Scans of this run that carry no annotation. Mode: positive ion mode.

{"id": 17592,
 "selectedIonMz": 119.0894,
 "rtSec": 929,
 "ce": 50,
 "mz": [65.006, 70.004, 72.081, 73.084],
 "intensity": [19, 20, 24, 100]}

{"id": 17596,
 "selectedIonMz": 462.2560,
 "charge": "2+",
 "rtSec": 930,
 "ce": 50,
 "mz": [112.087, 127.087, 129.102, 130.087, 147.112, 155.082, 169.108, 171.077, 197.104, 226.121, 228.411, 244.166, 257.172, 427.241, 455.236, 595.332, 652.350, 680.350],
 "intensity": [36, 61, 64, 49, 31, 47, 100, 44, 60, 30, 75, 42, 30, 75, 98, 67, 65, 64]}

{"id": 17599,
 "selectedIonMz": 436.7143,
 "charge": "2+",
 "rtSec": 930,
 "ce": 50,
 "mz": [95.248, 109.307, 129.101, 192.080, 228.401, 228.433, 245.102, 386.180, 629.266],
 "intensity": [25, 20, 35, 22, 98, 100, 20, 28, 24]}

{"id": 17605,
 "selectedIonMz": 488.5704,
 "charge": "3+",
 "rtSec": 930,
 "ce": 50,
 "mz": [215.209, 228.411, 261.069, 458.618, 673.266],
 "intensity": [13, 100, 13, 14, 14]}

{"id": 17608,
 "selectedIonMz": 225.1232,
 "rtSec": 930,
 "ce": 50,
 "mz": [58.065, 84.044, 86.096, 98.060, 111.055, 168.069, 225.126],
 "intensity": [100, 93, 61, 44, 33, 57, 61]}

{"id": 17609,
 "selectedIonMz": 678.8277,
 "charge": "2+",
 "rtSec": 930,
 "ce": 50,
 "mz": [187.311, 199.728, 228.415, 352.550, 696.035],
 "intensity": [52, 47, 100, 48, 47]}

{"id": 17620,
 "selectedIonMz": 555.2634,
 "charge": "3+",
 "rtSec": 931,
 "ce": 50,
 "mz": [187.107, 228.421, 605.783, 606.289, 714.459, 739.850, 771.764, 931.814, 942.237],
 "intensity": [65, 100, 97, 50, 38, 41, 37, 35, 32]}

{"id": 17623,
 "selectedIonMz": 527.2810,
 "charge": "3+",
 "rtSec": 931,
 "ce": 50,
 "mz": [154.586, 228.412, 637.574, 690.859, 805.770, 970.932, 1408.593],
 "intensity": [7, 100, 6, 7, 7, 7, 8]}

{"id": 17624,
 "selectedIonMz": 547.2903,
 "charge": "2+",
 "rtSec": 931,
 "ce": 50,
 "mz": [129.102, 182.509, 228.418, 299.176, 369.192, 478.738, 581.322, 609.311, 693.149, 1014.967],
 "intensity": [13, 5, 100, 6, 6, 6, 6, 12, 5, 6]}

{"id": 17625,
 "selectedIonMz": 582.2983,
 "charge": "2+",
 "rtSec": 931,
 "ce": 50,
 "mz": [134.195, 171.077, 175.118, 197.104, 228.407, 228.439, 582.298, 696.137, 915.902],
 "intensity": [9, 15, 9, 17, 100, 26, 42, 8, 8]}

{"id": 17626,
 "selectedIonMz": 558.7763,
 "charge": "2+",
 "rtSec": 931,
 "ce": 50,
 "mz": [129.102, 202.093, 228.410, 360.621, 415.407, 730.382, 732.564, 783.584, 931.706, 1081.715],
 "intensity": [33, 14, 100, 15, 15, 15, 17, 17, 14, 14]}

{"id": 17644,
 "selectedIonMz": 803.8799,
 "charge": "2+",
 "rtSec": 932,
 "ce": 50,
 "mz": [211.119, 228.424, 330.949, 803.879],
 "intensity": [9, 100, 9, 32]}

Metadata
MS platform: Thermo Orbitrap Exploris 240
Sample: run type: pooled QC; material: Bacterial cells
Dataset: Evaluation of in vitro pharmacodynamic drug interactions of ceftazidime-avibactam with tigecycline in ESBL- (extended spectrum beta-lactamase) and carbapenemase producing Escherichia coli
